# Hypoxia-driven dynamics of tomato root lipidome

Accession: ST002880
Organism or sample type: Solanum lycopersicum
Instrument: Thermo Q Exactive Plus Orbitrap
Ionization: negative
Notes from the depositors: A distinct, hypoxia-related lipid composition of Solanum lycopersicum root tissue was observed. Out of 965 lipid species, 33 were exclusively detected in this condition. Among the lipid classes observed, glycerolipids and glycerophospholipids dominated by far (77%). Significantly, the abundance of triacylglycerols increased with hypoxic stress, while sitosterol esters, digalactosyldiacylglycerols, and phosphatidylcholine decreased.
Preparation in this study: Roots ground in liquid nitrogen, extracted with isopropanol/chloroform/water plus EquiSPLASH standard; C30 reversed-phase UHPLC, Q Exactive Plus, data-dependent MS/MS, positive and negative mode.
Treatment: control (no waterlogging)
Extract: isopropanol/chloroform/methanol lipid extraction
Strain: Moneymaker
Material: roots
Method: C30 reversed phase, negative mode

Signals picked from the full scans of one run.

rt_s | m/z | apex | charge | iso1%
1200 | 115.9405 | 6.4e4 | - | -
1201 | 784.5866 | 4.4e5 | 1 | 57
1201 | 115.9152 | 9.8e4 | - | -
1201 | 158.8921 | 9.6e4 | - | -
1201 | 888.6781 | 6.2e4 | - | -
1203 | 134.8934 | 5.4e5 | - | -
1203 | 112.9805 | 2.1e5 | - | -
1203 | 998.7218 | 1.4e5 | 1 | 73
1203 | 115.9597 | 9.8e4 | - | -
1204 | 159.0395 | 8.7e4 | - | -
1204 | 112.9976 | 8.5e4 | - | -
1204 | 723.5784 | 5.8e4 | - | -
1208 | 160.9345 | 9.2e4 | - | -
1209 | 116.8861 | 5.3e4 | - | -
1211 | 332.8267 | 1.2e5 | - | -
1211 | 629.1262 | 6.5e4 | - | -
1211 | 467.4470 | 5.5e4 | - | -
1212 | 189.8882 | 8.5e4 | - | -
1212 | 214.9088 | 6.0e4 | - | -
1214 | 200.8582 | 5.4e5 | - | -
1214 | 336.8557 | 2.4e5 | 1 | 12
1214 | 259.9007 | 2.3e5 | - | -
1214 | 190.8876 | 2.1e5 | - | -
1214 | 333.8559 | 1.4e5 | - | -
1214 | 184.8890 | 1.2e5 | - | -
1214 | 248.9603 | 1.2e5 | - | -
1214 | 157.9000 | 1.1e5 | - | -
1214 | 256.9063 | 1.0e5 | - | -
1214 | 192.8897 | 8.8e4 | - | -
1214 | 198.8638 | 7.8e4 | - | -
1214 | 210.8481 | 6.9e4 | - | -
1214 | 183.8971 | 6.9e4 | - | -
1214 | 294.9505 | 6.5e4 | - | -
1214 | 322.7977 | 6.3e4 | - | -
1216 | 222.8778 | 5.0e5 | - | -
1216 | 226.9781 | 4.6e5 | 1 | 9
1216 | 220.8771 | 3.3e5 | - | -
1216 | 219.8782 | 3.0e5 | - | -
1216 | 216.8792 | 2.8e5 | - | -
1216 | 112.9805 | 2.0e5 | - | -
1216 | 221.8784 | 1.8e5 | - | -
1216 | 334.8548 | 1.6e5 | - | -
1216 | 187.8880 | 1.4e5 | - | -
1216 | 330.8570 | 1.3e5 | - | -
1216 | 210.9159 | 1.2e5 | - | -
1216 | 228.9054 | 1.1e5 | - | -
1216 | 335.8561 | 1.1e5 | - | -
1216 | 158.9676 | 1.1e5 | - | -
1216 | 212.8491 | 1.0e5 | - | -
1216 | 186.8873 | 8.4e4 | - | -
1216 | 274.8960 | 8.3e4 | - | -
1216 | 127.0387 | 8.3e4 | - | -
1216 | 332.8551 | 7.4e4 | - | -
1216 | 280.8983 | 7.1e4 | - | -
1216 | 251.8853 | 7.1e4 | - | -
1216 | 260.9163 | 5.8e4 | - | -
1217 | 201.8584 | 1.1e5 | - | -
1217 | 856.6529 | 9.4e4 | 1 | 42
1217 | 198.9411 | 5.3e4 | - | -
1219 | 860.6383 | 8.3e4 | 1 | 53
1219 | 290.8658 | 7.8e4 | - | -
1219 | 208.8483 | 5.4e4 | - | -
1220 | 712.6100 | 1.3e5 | 1 | 42
1220 | 780.5974 | 1.2e5 | 1 | 61
1222 | 826.5880 | 1.0e5 | - | -
1225 | 856.6071 | 1.4e5 | - | -
1225 | 114.0183 | 5.6e4 | - | -
1227 | 112.9977 | 8.8e4 | - | -
1228 | 112.9805 | 1.8e5 | - | -
1228 | 960.7070 | 1.1e5 | 1 | 44
1228 | 782.5252 | 1.1e5 | 1 | 49
1228 | 483.1957 | 9.1e4 | 1 | 45
1228 | 794.5816 | 7.1e4 | 1 | 48
1228 | 672.5707 | 6.9e4 | - | -
1228 | 699.5896 | 6.5e4 | - | -
1230 | 160.9173 | 2.5e5 | - | -
1230 | 144.9586 | 7.9e4 | - | -
1230 | 636.5947 | 7.7e4 | - | -
1230 | 233.9303 | 6.8e4 | - | -
1230 | 144.9162 | 5.3e4 | - | -
1232 | 159.0402 | 9.7e4 | - | -
1232 | 134.9265 | 6.3e4 | - | -
1233 | 176.9124 | 1.3e5 | - | -
1233 | 842.6713 | 7.5e4 | 1 | 74
1233 | 116.9315 | 5.9e4 | - | -
1235 | 868.6075 | 3.9e5 | 1 | 60
1235 | 116.9683 | 5.7e4 | - | -
1237 | 956.6656 | 1.6e5 | 1 | 52
1237 | 158.9677 | 1.3e5 | - | -
1237 | 768.5974 | 8.9e4 | 1 | 47
1237 | 159.0406 | 8.8e4 | - | -
1237 | 878.6498 | 5.4e4 | - | -
1238 | 114.9327 | 5.2e5 | - | -
1238 | 160.9728 | 5.0e5 | - | -
1238 | 142.9278 | 4.4e5 | - | -
1238 | 437.2058 | 2.8e5 | - | -
1238 | 224.8799 | 2.1e5 | - | -
1238 | 737.5940 | 1.7e5 | 1 | 40
1238 | 783.5993 | 1.1e5 | - | -
1238 | 814.5876 | 1.0e5 | 1 | 46
1238 | 127.0388 | 1.0e5 | - | -
1238 | 294.1795 | 8.0e4 | - | -
1238 | 700.6104 | 7.8e4 | 1 | 46
1238 | 144.9283 | 5.8e4 | - | -
1240 | 879.6353 | 1.4e5 | 1 | 68
1240 | 239.0596 | 5.9e4 | - | -
1240 | 144.9167 | 5.7e4 | - | -
1241 | 115.9608 | 7.4e4 | - | -
1241 | 165.0399 | 5.5e4 | - | -
1243 | 898.6544 | 1.3e5 | 1 | 58
1243 | 763.6095 | 1.1e5 | 1 | 32
1243 | 158.9834 | 5.4e4 | - | -
1243 | 853.6198 | 5.3e4 | - | -
1245 | 870.6226 | 1.8e5 | 1 | 53
1246 | 712.6101 | 3.4e5 | 1 | 47
1246 | 780.5976 | 3.0e5 | 1 | 47
1246 | 826.5874 | 2.6e5 | 1 | 63
1246 | 112.9802 | 2.2e5 | - | -
1248 | 138.0185 | 2.7e5 | - | -
1248 | 160.8916 | 1.6e5 | - | -
1248 | 115.8792 | 9.4e4 | - | -
1248 | 158.9100 | 9.1e4 | - | -
1248 | 116.8865 | 6.2e4 | - | -
1249 | 467.4469 | 1.2e5 | 1 | 30
1249 | 115.9157 | 9.0e4 | - | -
1251 | 332.8266 | 8.1e4 | - | -
1253 | 772.5867 | 1.5e5 | 1 | 54
1254 | 113.0236 | 2.6e5 | - | -
1254 | 112.9874 | 1.9e5 | - | -
1254 | 810.6007 | 9.6e4 | 1 | 60
1254 | 158.9898 | 5.4e4 | - | -
1256 | 299.9191 | 7.4e4 | - | -
1258 | 551.1988 | 3.3e5 | 1 | 29
1258 | 146.9223 | 2.8e5 | - | -
1258 | 112.9453 | 2.0e5 | - | -
1259 | 248.9603 | 1.2e5 | - | -
1259 | 112.9895 | 1.1e5 | - | -
1260 | 840.6127 | 7.7e4 | 1 | 53
1265 | 527.4468 | 1.8e5 | 1 | 41
1265 | 867.6355 | 1.5e5 | 1 | 62
1265 | 160.9344 | 9.0e4 | - | -
1265 | 666.6044 | 5.7e4 | - | -
1265 | 416.2275 | 5.4e4 | - | -
1267 | 872.6836 | 3.5e5 | 1 | 55
1267 | 200.8582 | 3.1e5 | - | -
1267 | 112.9804 | 2.1e5 | - | -
1267 | 336.8558 | 1.3e5 | - | -
1267 | 112.9977 | 1.2e5 | - | -
1267 | 158.9102 | 7.8e4 | - | -
1267 | 986.6614 | 7.2e4 | - | -
1267 | 335.8561 | 7.2e4 | - | -
1268 | 798.6020 | 1.2e5 | 1 | 45
1268 | 199.8504 | 1.1e5 | - | -
1268 | 407.1688 | 9.9e4 | - | -
1268 | 303.8986 | 8.2e4 | - | -
1268 | 201.8584 | 7.9e4 | - | -
1268 | 116.9237 | 5.9e4 | - | -
1270 | 259.9007 | 1.3e5 | - | -
1270 | 212.8490 | 7.1e4 | - | -
1270 | 116.8861 | 5.7e4 | - | -
1270 | 584.1391 | 5.6e4 | - | -
1270 | 144.9283 | 5.5e4 | - | -
1272 | 118.9228 | 5.5e5 | - | -
1272 | 101.9323 | 4.8e5 | - | -
1272 | 160.9174 | 2.2e5 | - | -
1272 | 213.9102 | 1.7e5 | - | -
1272 | 637.5892 | 1.2e5 | 1 | 40
1272 | 115.8787 | 9.3e4 | - | -
1272 | 256.9063 | 7.3e4 | - | -
1272 | 705.5767 | 6.4e4 | - | -
1272 | 272.2314 | 5.6e4 | - | -
1272 | 116.9313 | 5.4e4 | - | -
1273 | 102.9305 | 1.3e5 | - | -
1273 | 160.9900 | 9.6e4 | - | -
1273 | 100.9447 | 6.7e4 | - | -
1273 | 751.5662 | 6.4e4 | - | -
1273 | 970.6819 | 5.5e4 | 1 | 59
1275 | 696.6150 | 2.9e5 | 1 | 50
1275 | 764.6024 | 2.3e5 | 1 | 56
1275 | 113.0238 | 2.1e5 | - | -
1275 | 334.8547 | 1.1e5 | - | -
1275 | 330.8570 | 8.3e4 | - | -
1275 | 234.9291 | 5.2e4 | - | -
1277 | 130.9277 | 2.6e5 | - | -
1277 | 127.0388 | 1.0e5 | - | -
1277 | 158.8921 | 9.4e4 | - | -
1277 | 157.9000 | 9.2e4 | - | -
1277 | 824.6182 | 8.9e4 | 1 | 48
1277 | 134.9265 | 6.1e4 | - | -
1280 | 115.9605 | 9.3e4 | - | -
1280 | 159.0406 | 8.9e4 | - | -
1280 | 338.8577 | 5.9e4 | - | -
1281 | 100.9245 | 3.3e5 | - | -
1281 | 333.8559 | 9.8e4 | - | -
1281 | 332.8553 | 5.5e4 | - | -
1281 | 274.8960 | 5.2e4 | - | -
1283 | 134.8934 | 5.2e5 | - | -
1283 | 136.8904 | 1.8e5 | - | -
1283 | 115.9150 | 1.1e5 | - | -
1283 | 616.5314 | 7.9e4 | - | -
1283 | 726.6257 | 5.2e4 | - | -
1285 | 974.7217 | 1.4e5 | 1 | 59
1285 | 158.9691 | 8.6e4 | - | -
1285 | 119.9230 | 7.7e4 | - | -
1285 | 438.2092 | 6.9e4 | - | -
1285 | 824.6650 | 5.7e4 | - | -
1286 | 984.6452 | 1.9e5 | 1 | 82
1286 | 938.6552 | 1.7e5 | 1 | 47
1286 | 158.9090 | 8.5e4 | - | -
1286 | 158.8922 | 8.2e4 | - | -
1288 | 557.4938 | 1.7e5 | 1 | 36
1289 | 752.6025 | 1.3e5 | 1 | 43
1291 | 684.6151 | 3.4e5 | 1 | 43
1291 | 127.0388 | 9.8e4 | - | -
1292 | 947.5314 | 9.9e4 | 1 | 68
1292 | 946.5322 | 6.0e4 | - | -
1294 | 146.9223 | 2.6e5 | - | -
1294 | 112.9977 | 8.9e4 | - | -
1297 | 112.9463 | 1.2e5 | - | -
1298 | 115.8795 | 7.3e4 | - | -
1298 | 160.9345 | 7.1e4 | - | -
1298 | 158.9106 | 6.7e4 | - | -
1300 | 112.9976 | 9.6e4 | - | -
1300 | 115.9150 | 8.7e4 | - | -
1300 | 236.9300 | 7.6e4 | - | -
1301 | 113.0229 | 2.5e5 | - | -
1301 | 334.8548 | 1.1e5 | - | -
1301 | 115.9591 | 7.5e4 | - | -
1301 | 650.6087 | 6.9e4 | - | -
1301 | 796.5402 | 6.1e4 | - | -
1301 | 329.9015 | 5.3e4 | - | -
1303 | 100.9245 | 3.6e5 | - | -
1303 | 900.6703 | 1.1e5 | 1 | 65
1303 | 146.9265 | 9.3e4 | - | -
1303 | 332.8266 | 7.1e4 | - | -
1303 | 251.8853 | 6.1e4 | - | -
1305 | 118.9229 | 5.0e5 | - | -
1305 | 200.8582 | 3.2e5 | - | -
1305 | 259.9007 | 1.3e5 | - | -
1305 | 199.8504 | 1.2e5 | - | -
1305 | 583.1361 | 9.6e4 | 1 | 43
1305 | 294.9502 | 7.0e4 | - | -
1305 | 214.9088 | 6.4e4 | - | -
1305 | 332.8554 | 5.8e4 | - | -
1306 | 226.9781 | 4.3e5 | 1 | 6
1306 | 112.9802 | 2.2e5 | - | -
1306 | 902.6947 | 1.6e5 | 1 | 50
1306 | 248.9603 | 1.1e5 | - | -
1306 | 333.8560 | 1.0e5 | - | -
1306 | 115.9151 | 9.8e4 | - | -
1306 | 160.9900 | 9.0e4 | - | -
1306 | 201.8584 | 8.4e4 | - | -
1306 | 115.8786 | 8.4e4 | - | -
1306 | 119.9230 | 7.5e4 | - | -
1306 | 256.9063 | 6.3e4 | - | -
1306 | 144.9162 | 5.8e4 | - | -
1308 | 118.9255 | 2.6e5 | - | -
1308 | 146.9221 | 2.5e5 | - | -
1308 | 112.9451 | 2.0e5 | - | -
1308 | 336.8557 | 1.4e5 | - | -
1308 | 303.8985 | 1.1e5 | - | -
1308 | 353.2124 | 1.0e5 | - | -
1308 | 115.9159 | 7.7e4 | - | -
1308 | 158.9090 | 7.6e4 | - | -
1308 | 568.3435 | 5.9e4 | - | -
1308 | 230.9314 | 5.4e4 | - | -
1309 | 884.6389 | 1.7e5 | 1 | 39
1309 | 114.9885 | 1.6e5 | - | -
1309 | 145.9257 | 1.1e5 | - | -
1309 | 335.8561 | 7.5e4 | - | -
1309 | 144.9283 | 5.7e4 | - | -
1309 | 206.8503 | 5.2e4 | - | -
1311 | 113.0227 | 2.9e5 | - | -
1311 | 912.6702 | 2.6e5 | 1 | 64
1311 | 330.8569 | 9.3e4 | - | -
1311 | 186.8873 | 7.2e4 | - | -
1316 | 158.8922 | 8.9e4 | - | -
1316 | 135.8936 | 7.4e4 | - | -
1316 | 100.9447 | 6.3e4 | - | -
1318 | 680.6179 | 1.3e5 | 1 | 47
1318 | 716.5967 | 8.8e4 | 1 | 55
1318 | 239.0595 | 6.9e4 | - | -
1322 | 231.9314 | 3.3e5 | - | -
1324 | 854.6288 | 1.0e5 | - | -
1326 | 481.4629 | 7.0e4 | - | -
1328 | 881.6516 | 5.5e5 | 1 | 57
1328 | 884.6855 | 1.9e5 | 1 | 59
1328 | 843.6359 | 9.8e4 | 1 | 60
1333 | 146.9224 | 3.0e5 | - | -
1333 | 138.0185 | 2.9e5 | - | -
1333 | 855.6357 | 2.5e5 | 1 | 60
1333 | 112.9977 | 1.0e5 | - | -
1335 | 112.9802 | 1.8e5 | - | -
1335 | 751.6096 | 5.2e4 | - | -
1337 | 113.9249 | 5.3e5 | - | -
1337 | 340.2364 | 4.5e5 | - | -
1337 | 370.2220 | 4.0e5 | - | -
1337 | 698.6312 | 1.4e5 | 1 | 43
1337 | 384.2629 | 1.1e5 | - | -
1337 | 158.9688 | 7.7e4 | - | -
1338 | 134.8934 | 3.3e5 | - | -
1338 | 100.9245 | 3.2e5 | - | -
1338 | 335.8564 | 7.0e4 | - | -
1340 | 258.9008 | 3.8e5 | - | -
1340 | 259.9008 | 1.1e5 | - | -
1340 | 115.9150 | 8.2e4 | - | -
1340 | 334.8549 | 8.1e4 | - | -
1340 | 115.9599 | 8.0e4 | - | -
1340 | 159.0391 | 8.0e4 | - | -
1340 | 330.8571 | 6.8e4 | - | -
1340 | 144.9587 | 6.6e4 | - | -
1340 | 189.8883 | 6.5e4 | - | -
1340 | 299.9193 | 5.9e4 | - | -
1341 | 551.1990 | 2.6e5 | - | -
1341 | 216.8792 | 2.6e5 | - | -
1341 | 437.2059 | 2.2e5 | 1 | 29
1341 | 200.8583 | 2.2e5 | - | -
1341 | 336.8558 | 1.3e5 | - | -
1341 | 127.0387 | 8.3e4 | - | -
1341 | 199.8504 | 7.9e4 | - | -
1341 | 483.1959 | 6.5e4 | - | -
1341 | 294.9505 | 5.3e4 | - | -
1341 | 332.8556 | 5.1e4 | - | -
1343 | 597.1889 | 3.7e5 | 1 | 40
1343 | 333.8561 | 8.5e4 | - | -
1343 | 303.8985 | 6.7e4 | - | -
1345 | 118.9229 | 3.7e5 | - | -
1345 | 112.9805 | 2.2e5 | - | -
1345 | 112.9803 | 2.0e5 | - | -
1345 | 710.6310 | 1.6e5 | 1 | 64
1345 | 778.6184 | 1.4e5 | 1 | 55
1345 | 571.5099 | 1.2e5 | 1 | 35
1345 | 158.9674 | 8.9e4 | - | -
1345 | 212.8491 | 6.8e4 | - | -
1345 | 332.8268 | 5.8e4 | - | -
1346 | 113.0230 | 2.6e5 | - | -
1346 | 583.1359 | 1.3e5 | 1 | 22
1346 | 552.2027 | 8.1e4 | - | -
1346 | 192.8897 | 6.4e4 | - | -
1348 | 644.1808 | 1.3e5 | - | -
1348 | 407.1690 | 1.2e5 | - | -
1348 | 883.6523 | 6.8e4 | 1 | 29
1348 | 160.9345 | 6.0e4 | - | -
1349 | 226.9782 | 3.5e5 | - | -
1349 | 146.9225 | 2.9e5 | - | -
1349 | 121.0282 | 2.9e5 | - | -
1349 | 248.9604 | 1.1e5 | - | -
1349 | 116.9238 | 6.7e4 | - | -
1349 | 341.2400 | 6.0e4 | - | -
1349 | 809.6320 | 5.2e4 | - | -
1351 | 888.6701 | 1.4e5 | 1 | 70
1351 | 854.6189 | 1.0e5 | - | -
1354 | 843.6360 | 3.9e5 | 1 | 59
1356 | 976.7378 | 2.2e5 | 1 | 65
1356 | 176.9125 | 2.2e5 | - | -
1357 | 127.0388 | 9.2e4 | - | -
1359 | 961.5475 | 5.5e4 | 1 | 78
1360 | 113.9249 | 3.9e5 | - | -
1360 | 740.6416 | 1.5e5 | 1 | 47
1360 | 698.6308 | 8.4e4 | 1 | 65
1362 | 808.6296 | 1.2e5 | - | -
1365 | 200.8583 | 5.3e5 | - | -
1365 | 916.7101 | 2.8e5 | - | -
1365 | 146.9222 | 2.7e5 | - | -
1365 | 160.9174 | 2.4e5 | - | -
1365 | 336.8557 | 2.3e5 | - | -
1365 | 248.9604 | 2.1e5 | - | -
1365 | 213.9102 | 1.9e5 | - | -
1365 | 228.9055 | 1.6e5 | - | -
1365 | 334.8547 | 1.5e5 | - | -
1365 | 333.8560 | 1.3e5 | - | -
1365 | 186.8873 | 1.2e5 | - | -
1365 | 330.8570 | 1.2e5 | - | -
1365 | 210.9159 | 1.1e5 | - | -
1365 | 765.6249 | 1.0e5 | 1 | 56
1365 | 335.8562 | 1.0e5 | - | -
1365 | 338.8577 | 1.0e5 | - | -
1365 | 583.1361 | 1.0e5 | 1 | 30
1365 | 209.8493 | 9.4e4 | - | -
1365 | 811.6309 | 8.0e4 | - | -
1365 | 280.8985 | 7.3e4 | - | -
1365 | 332.8551 | 7.2e4 | - | -
1365 | 206.8502 | 6.1e4 | - | -
1365 | 208.8482 | 6.0e4 | - | -
1365 | 194.8776 | 5.8e4 | - | -
1365 | 629.1263 | 5.7e4 | 1 | 46
1365 | 119.9230 | 5.5e4 | - | -
1365 | 137.8907 | 5.2e4 | - | -
1367 | 136.8904 | 3.5e5 | - | -
1367 | 259.9007 | 2.2e5 | - | -
1367 | 135.8936 | 1.3e5 | - | -
1367 | 256.9063 | 1.3e5 | - | -
1367 | 201.8584 | 1.1e5 | - | -
1367 | 199.8504 | 1.0e5 | - | -
1367 | 210.8484 | 1.0e5 | - | -
1367 | 727.6215 | 9.1e4 | - | -
1367 | 196.8783 | 7.2e4 | - | -
1367 | 150.8885 | 6.9e4 | - | -
1367 | 303.8985 | 5.9e4 | - | -
1367 | 193.8787 | 5.8e4 | - | -
